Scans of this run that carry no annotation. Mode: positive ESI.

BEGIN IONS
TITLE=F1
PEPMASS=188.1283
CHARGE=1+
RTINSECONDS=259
128.107 100
156.102 99
188.128 5
125.096 5
111.081 4
111.044 3
83.086 3
153.091 2
128.071 2
146.081 1
114.092 1
115.075 1
143.070 1
129.055 1
END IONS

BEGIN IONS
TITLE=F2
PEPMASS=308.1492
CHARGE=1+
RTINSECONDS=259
290.139 100
308.150 72
230.118 29
276.123 14
262.144 11
258.112 6
202.123 4
188.107 2
202.086 2
244.097 2
248.128 1
216.102 1
212.108 1
234.114 1
END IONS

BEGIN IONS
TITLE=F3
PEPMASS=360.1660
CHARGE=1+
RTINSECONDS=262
325.129 100
307.118 78
279.123 66
297.134 52
343.137 42
261.113 40
265.108 32
247.097 32
219.102 31
307.155 30
233.118 28
289.108 27
293.103 25
191.107 24
END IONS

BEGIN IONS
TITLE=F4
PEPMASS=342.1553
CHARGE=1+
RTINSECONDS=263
325.129 100
307.118 98
310.129 53
279.123 53
292.118 52
261.113 50
342.160 45
247.096 43
289.107 41
264.124 40
324.145 39
307.154 34
215.107 29
289.143 28
END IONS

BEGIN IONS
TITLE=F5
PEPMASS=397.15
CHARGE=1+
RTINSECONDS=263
397.145 100
333.134 60
379.138 56
315.123 48
361.129 47
227.107 43
287.128 43
273.113 38
351.148 38
203.107 33
231.102 33
255.102 31
245.117 31
319.120 31
END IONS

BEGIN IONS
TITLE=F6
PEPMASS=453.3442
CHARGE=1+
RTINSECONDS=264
453.344 100
435.334 70
209.165 35
322.249 35
114.092 30
226.192 12
96.081 12
228.160 9
113.107 7
340.260 5
227.176 5
339.275 3
208.181 2
435.173 2
END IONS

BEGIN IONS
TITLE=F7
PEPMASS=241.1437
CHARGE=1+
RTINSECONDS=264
223.133 100
101.023 89
241.144 42
123.117 36
165.091 20
85.029 18
121.101 13
107.086 12
109.065 12
121.065 11
125.096 8
139.112 8
167.070 7
123.081 7
END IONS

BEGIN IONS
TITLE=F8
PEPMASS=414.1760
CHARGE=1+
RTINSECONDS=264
379.139 100
361.128 76
333.134 67
397.150 59
315.123 51
351.145 42
287.128 35
273.113 33
361.167 32
319.118 32
301.107 30
305.139 26
315.159 25
337.129 23
END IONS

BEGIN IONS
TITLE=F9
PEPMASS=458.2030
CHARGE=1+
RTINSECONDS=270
423.128 100
405.162 99
423.168 90
387.145 79
405.117 78
359.150 76
127.076 75
377.119 72
377.166 69
128.071 60
121.065 59
447.349 56
359.113 56
395.132 55
END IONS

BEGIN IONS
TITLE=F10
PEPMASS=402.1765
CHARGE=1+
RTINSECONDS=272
367.139 100
349.129 83
321.133 72
303.123 54
339.145 47
289.107 41
275.128 40
385.150 38
307.118 37
261.112 36
331.118 35
335.113 33
349.165 33
353.124 32
END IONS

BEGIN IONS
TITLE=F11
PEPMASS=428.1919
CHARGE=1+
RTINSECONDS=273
393.156 100
375.144 79
393.117 64
329.139 59
347.149 56
411.174 47
347.113 45
315.123 42
428.198 39
357.134 39
365.122 37
333.134 36
287.128 35
301.144 32
END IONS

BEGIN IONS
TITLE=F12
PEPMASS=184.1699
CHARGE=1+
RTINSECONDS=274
184.170 100
137.133 22
81.070 21
166.159 19
95.086 18
132.062 17
83.086 9
110.097 9
124.076 7
166.123 7
97.101 7
141.067 6
142.050 6
138.091 6
END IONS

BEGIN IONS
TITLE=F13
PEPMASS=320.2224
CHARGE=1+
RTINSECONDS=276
320.222 100
278.212 13
260.201 12
110.097 6
261.123 5
302.211 5
242.191 4
93.070 3
107.086 3
145.102 2
95.086 2
302.140 2
105.070 2
81.070 2
END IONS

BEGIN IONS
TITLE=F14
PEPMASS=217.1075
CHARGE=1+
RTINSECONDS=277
155.071 100
173.081 88
217.107 70
111.044 58
129.055 22
83.049 16
101.060 15
199.097 11
89.060 11
127.076 5
171.117 3
113.060 3
85.065 3
157.102 2
END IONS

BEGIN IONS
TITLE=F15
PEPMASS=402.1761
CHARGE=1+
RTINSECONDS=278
367.139 100
349.128 72
321.133 71
339.144 52
303.123 46
307.118 42
289.107 39
385.151 37
331.117 34
261.112 30
349.166 30
335.112 30
353.124 29
275.128 28
END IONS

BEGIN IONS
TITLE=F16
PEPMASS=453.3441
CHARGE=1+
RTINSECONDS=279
453.344 100
435.334 34
209.165 26
100.112 25
210.149 23
336.228 9
226.192 9
182.154 8
326.281 5
139.087 3
128.071 2
83.086 2
111.044 2
228.160 2
END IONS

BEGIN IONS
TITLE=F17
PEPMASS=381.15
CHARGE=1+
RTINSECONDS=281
363.144 100
317.139 80
345.134 80
349.139 78
257.118 68
364.141 67
271.133 64
215.107 53
299.128 53
229.123 52
173.097 49
303.124 48
335.152 46
187.112 43
END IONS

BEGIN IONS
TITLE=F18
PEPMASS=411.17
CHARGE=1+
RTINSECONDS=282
411.164 100
329.139 83
393.158 79
347.150 69
315.123 63
375.142 63
241.122 60
301.143 56
287.128 55
283.133 55
394.153 55
357.133 52
269.117 51
376.143 50
END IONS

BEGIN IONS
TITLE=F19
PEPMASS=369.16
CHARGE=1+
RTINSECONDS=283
287.128 100
351.147 98
305.139 92
259.133 86
245.118 81
333.134 78
352.144 75
273.113 71
189.091 66
203.107 62
159.081 62
83.049 58
291.124 55
119.086 55
END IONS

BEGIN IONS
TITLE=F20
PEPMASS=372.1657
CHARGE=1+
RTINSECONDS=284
337.128 100
291.123 73
355.139 69
319.118 49
309.133 49
337.165 40
319.154 36
245.118 31
277.107 30
273.113 30
231.102 29
263.128 27
259.097 27
273.149 26
END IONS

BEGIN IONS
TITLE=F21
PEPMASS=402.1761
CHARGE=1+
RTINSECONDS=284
367.139 100
349.128 69
321.134 62
339.144 52
303.123 45
307.118 41
261.112 41
275.128 35
289.107 35
335.113 34
349.166 33
385.150 31
331.117 28
243.102 27
END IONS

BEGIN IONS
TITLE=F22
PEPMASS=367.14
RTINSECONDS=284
367.139 100
349.130 62
331.155 58
303.124 55
321.135 48
229.123 46
285.149 42
257.118 41
243.102 41
215.107 41
331.118 40
285.113 38
349.168 37
275.129 35
END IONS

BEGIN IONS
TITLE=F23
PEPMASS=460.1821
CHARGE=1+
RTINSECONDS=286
365.124 100
379.139 88
425.138 85
407.127 82
347.112 76
361.129 65
319.118 62
301.107 50
333.134 49
407.172 49
447.347 46
347.150 42
397.152 40
389.164 39
END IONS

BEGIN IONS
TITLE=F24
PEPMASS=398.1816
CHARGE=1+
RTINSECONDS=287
363.145 100
317.139 65
345.134 63
381.156 60
335.149 41
299.128 37
398.184 28
303.123 27
271.133 26
257.118 24
345.171 21
327.123 21
289.143 19
363.107 18
END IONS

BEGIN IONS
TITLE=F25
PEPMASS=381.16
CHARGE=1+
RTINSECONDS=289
381.156 100
363.146 78
317.139 71
299.128 52
349.138 49
229.123 49
345.134 47
257.118 45
285.113 42
303.125 40
271.133 39
201.091 35
289.145 35
215.107 35
END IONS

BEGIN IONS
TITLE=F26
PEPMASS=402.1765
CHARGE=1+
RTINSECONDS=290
367.139 100
349.128 83
321.133 65
339.144 50
307.117 49
303.122 48
385.149 41
289.107 40
335.112 37
261.113 35
349.166 35
353.123 34
275.128 33
331.118 30
END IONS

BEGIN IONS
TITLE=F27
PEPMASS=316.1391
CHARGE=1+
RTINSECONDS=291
85.065 100
127.075 62
155.070 46
116.071 26
95.049 22
98.060 21
141.055 21
144.066 20
270.134 14
162.076 11
123.044 11
84.045 10
281.139 9
253.108 7
END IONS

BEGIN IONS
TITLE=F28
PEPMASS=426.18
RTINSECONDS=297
391.135 100
345.134 67
409.146 63
373.127 58
363.145 50
391.177 38
327.122 33
327.160 31
345.170 30
331.118 30
373.166 27
285.113 26
355.155 26
299.128 26
END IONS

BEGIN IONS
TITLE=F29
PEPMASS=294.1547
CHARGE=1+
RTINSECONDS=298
87.044 100
105.055 37
155.070 35
173.081 34
191.092 24
259.118 6
276.123 3
277.128 2
258.113 1
276.232 1
150.091 1
131.070 1
241.107 1
END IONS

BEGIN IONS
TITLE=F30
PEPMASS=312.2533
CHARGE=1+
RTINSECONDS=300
186.149 100
276.232 51
294.243 47
312.253 22
168.139 20
138.128 4
142.123 3
109.101 2
295.117 2
294.135 2
150.128 2
277.143 2
295.154 2
98.096 2
END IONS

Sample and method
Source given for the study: environmental samples
Instrument: Q Exactive
Study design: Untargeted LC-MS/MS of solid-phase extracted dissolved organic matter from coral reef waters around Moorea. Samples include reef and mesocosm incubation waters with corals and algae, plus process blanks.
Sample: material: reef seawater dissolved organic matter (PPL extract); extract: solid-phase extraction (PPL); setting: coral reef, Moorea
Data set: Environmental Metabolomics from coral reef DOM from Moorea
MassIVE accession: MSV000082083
